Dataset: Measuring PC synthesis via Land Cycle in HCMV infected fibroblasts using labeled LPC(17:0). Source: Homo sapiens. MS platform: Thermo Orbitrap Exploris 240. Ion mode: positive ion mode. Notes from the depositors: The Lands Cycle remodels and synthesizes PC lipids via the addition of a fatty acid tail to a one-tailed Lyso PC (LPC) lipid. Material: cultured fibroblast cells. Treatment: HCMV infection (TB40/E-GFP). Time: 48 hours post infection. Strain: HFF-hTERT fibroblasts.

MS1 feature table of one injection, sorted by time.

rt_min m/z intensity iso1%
18.53 675.5084 3.2e4 -
18.53 313.2737 2.9e4 -
18.53 635.4643 2.9e4 -
18.53 441.3615 2.8e4 -
18.53 276.1957 2.8e4 -
18.53 310.3104 2.4e4 -
18.55 508.3057 2.9e4 -
18.55 880.7444 2.6e4 -
18.55 518.4493 2.5e4 -
18.55 748.5417 2.5e4 -
18.56 382.3164 4.7e4 -
18.56 768.4143 4.2e4 -
18.56 879.8194 3.4e4 -
18.56 395.1827 3.2e4 -
18.56 943.8524 2.8e4 -
18.56 600.4676 2.6e4 -
18.56 520.3275 2.5e4 -
18.57 492.3322 3.9e4 -
18.57 486.2759 3.0e4 -
18.57 371.3066 2.7e4 -
18.57 575.3198 2.5e4 -
18.58 284.1412 2.6e4 -
18.59 577.4208 2.4e4 -
18.60 242.2479 3.1e4 -
18.60 647.2981 2.4e4 -
18.61 689.2000 3.2e4 -
18.61 439.1880 2.8e4 -
18.61 773.2746 2.8e4 -
18.61 784.7297 2.5e4 -
18.62 549.3614 4.5e4 -
18.62 838.7854 4.2e4 -
18.62 517.3351 3.8e4 -
18.62 425.1361 3.7e4 -
18.62 704.5885 2.7e4 -
18.62 614.4841 2.7e4 -
18.62 940.8318 2.6e4 -
18.62 525.1235 2.5e4 -
18.62 584.4730 2.4e4 -
18.62 502.3162 2.4e4 -
18.63 439.1259 2.5e4 -
18.64 364.1602 3.2e4 -
18.64 403.2228 2.7e4 -
18.65 762.4579 4.9e4 -
18.65 302.3054 4.6e4 -
18.65 786.4943 3.7e4 -
18.65 330.3367 3.3e4 -
18.65 660.5925 3.2e4 -
18.65 597.3619 2.6e4 -
18.66 658.5887 3.4e4 -
18.66 508.1920 3.1e4 -
18.66 507.3144 3.0e4 -
18.66 511.2801 3.0e4 -
18.66 836.2377 2.9e4 -
18.66 515.3985 2.5e4 -
18.66 603.4510 2.5e4 -
18.67 613.5148 5.2e4 -
18.67 200.2009 4.0e4 -
18.67 544.4568 3.6e4 -
18.67 533.3666 3.2e4 -
18.67 947.8833 2.8e4 -
18.67 279.2488 2.8e4 -
18.67 705.5190 2.8e4 -
18.67 945.8678 2.8e4 -
18.67 291.2529 2.6e4 -
18.67 420.8851 2.4e4 -
18.68 673.6078 3.0e4 -
18.68 468.1685 2.9e4 -
18.68 540.3316 2.9e4 -
18.68 979.8520 2.7e4 -
18.69 631.4822 5.1e4 -
18.69 372.3472 4.1e4 -
18.69 505.3275 3.8e4 -
18.69 666.3118 3.5e4 -
18.69 895.7582 3.3e4 -
18.69 681.4840 3.3e4 -
18.69 906.8464 3.2e4 -
18.69 918.8478 2.8e4 -
18.69 541.4471 2.6e4 -
18.70 436.2332 3.5e4 -
18.70 555.3510 3.4e4 -
18.71 675.5085 3.2e4 -
18.71 540.4469 2.4e4 -
18.72 470.3687 6.0e4 -
18.72 741.6800 4.8e4 -
18.72 428.2795 3.8e4 -
18.72 305.2686 3.4e4 -
18.72 726.4365 3.4e4 -
18.72 441.3615 3.1e4 -
18.72 372.3190 2.8e4 -
18.72 614.4847 2.6e4 -
18.72 752.4005 2.5e4 -
18.72 359.0284 2.5e4 -
18.72 542.1139 2.4e4 -
18.72 647.4580 2.4e4 -
18.73 236.1726 2.8e4 -
18.74 963.9134 3.0e4 -
18.74 534.4517 2.9e4 -
18.74 882.7605 2.4e4 -
18.77 450.2125 3.6e4 -
18.78 895.7591 3.1e4 -
18.78 577.1996 2.6e4 -
18.79 768.4140 3.0e4 -
18.80 954.8480 2.7e4 -
18.80 437.3239 2.6e4 -
18.82 942.8478 2.9e4 -
18.82 534.3425 2.7e4 -
18.83 420.8850 3.3e4 -
18.84 748.5416 3.2e4 -
18.84 509.4564 2.9e4 -
18.84 600.4679 2.7e4 -
18.85 627.2350 3.2e4 -
18.85 744.4477 2.6e4 -
18.85 282.2217 2.4e4 -
18.87 327.0781 2.8e4 -
18.89 430.2588 4.9e4 -
18.89 475.0745 2.5e4 -
18.89 643.3463 2.4e4 -
18.90 676.5570 4.6e4 -
18.90 459.1335 3.5e4 -
18.90 596.3948 2.8e4 -
18.90 904.7453 2.5e4 -
18.90 660.5926 2.5e4 -
18.91 512.4156 3.0e4 -
18.93 514.3526 3.7e4 -
18.93 429.2401 3.5e4 -
18.93 936.8912 3.2e4 -
18.93 906.7610 2.8e4 -
18.93 349.2589 2.6e4 -
18.94 228.2322 4.7e4 -
18.95 459.1909 2.8e4 -
18.95 617.5449 2.4e4 -
18.97 415.2725 4.5e4 -
18.97 359.0286 3.0e4 -
18.97 763.2188 3.0e4 -
18.97 689.1996 2.8e4 -
18.97 425.2205 2.7e4 -
18.97 359.3156 2.6e4 -
18.98 752.4008 3.3e4 -
18.98 455.2403 2.5e4 -
18.98 721.4141 2.4e4 -
18.98 252.1150 2.4e4 -
18.98 359.3713 2.4e4 -
18.99 533.3667 2.8e4 -
18.99 512.3369 2.7e4 -
18.99 681.4843 2.6e4 -
18.99 291.2530 2.6e4 -
19.00 641.5467 3.1e4 -
19.01 419.1409 3.2e4 -
19.01 768.4141 3.0e4 -
19.01 378.1993 2.6e4 -
19.01 643.3464 2.6e4 -
19.02 784.7300 3.0e4 -
19.02 217.1071 2.9e4 -
19.02 352.3058 2.4e4 -
19.03 379.1308 3.5e4 -
19.03 508.1922 2.6e4 -
19.04 773.2747 3.3e4 -
19.04 486.2757 3.2e4 -
19.04 313.2738 2.6e4 -
19.04 281.0511 2.6e4 -
19.04 878.7294 2.4e4 -
19.05 635.4647 3.6e4 -
19.05 659.4135 2.9e4 -
19.05 660.5926 2.6e4 -
19.06 557.4520 2.9e4 -
19.06 673.6080 2.9e4 -
19.07 280.1624 3.1e4 -
19.07 441.3616 2.5e4 -
19.07 945.8664 2.5e4 -
19.08 722.5278 3.4e4 -
19.08 824.7695 3.0e4 -
19.08 596.3947 2.8e4 -
19.10 906.8456 2.8e4 -
19.10 509.4564 2.7e4 -
19.10 614.1806 2.6e4 -
19.11 768.7077 4.6e4 -
19.11 493.2579 3.1e4 -
19.11 512.3369 3.1e4 -
19.11 838.7857 2.8e4 -
19.11 379.3055 2.5e4 -
19.11 525.1237 2.4e4 -
19.11 658.5102 2.4e4 -
19.11 383.1729 2.4e4 -
19.11 520.3278 2.4e4 -
19.12 904.7452 3.6e4 -
19.12 366.3214 3.4e4 -
19.12 918.8480 3.3e4 -
19.12 906.7603 3.2e4 -
19.12 602.5261 3.2e4 -
19.12 556.4419 3.1e4 -
19.12 799.4029 3.0e4 -
19.13 989.9296 3.3e4 -
19.13 325.1410 2.5e4 -
19.14 577.1998 3.0e4 -
19.14 600.4680 2.8e4 -
19.14 461.2896 2.7e4 -
19.14 574.2027 2.4e4 -
19.15 585.4835 4.2e4 -
19.15 968.8635 3.3e4 -
19.15 496.4205 3.0e4 -
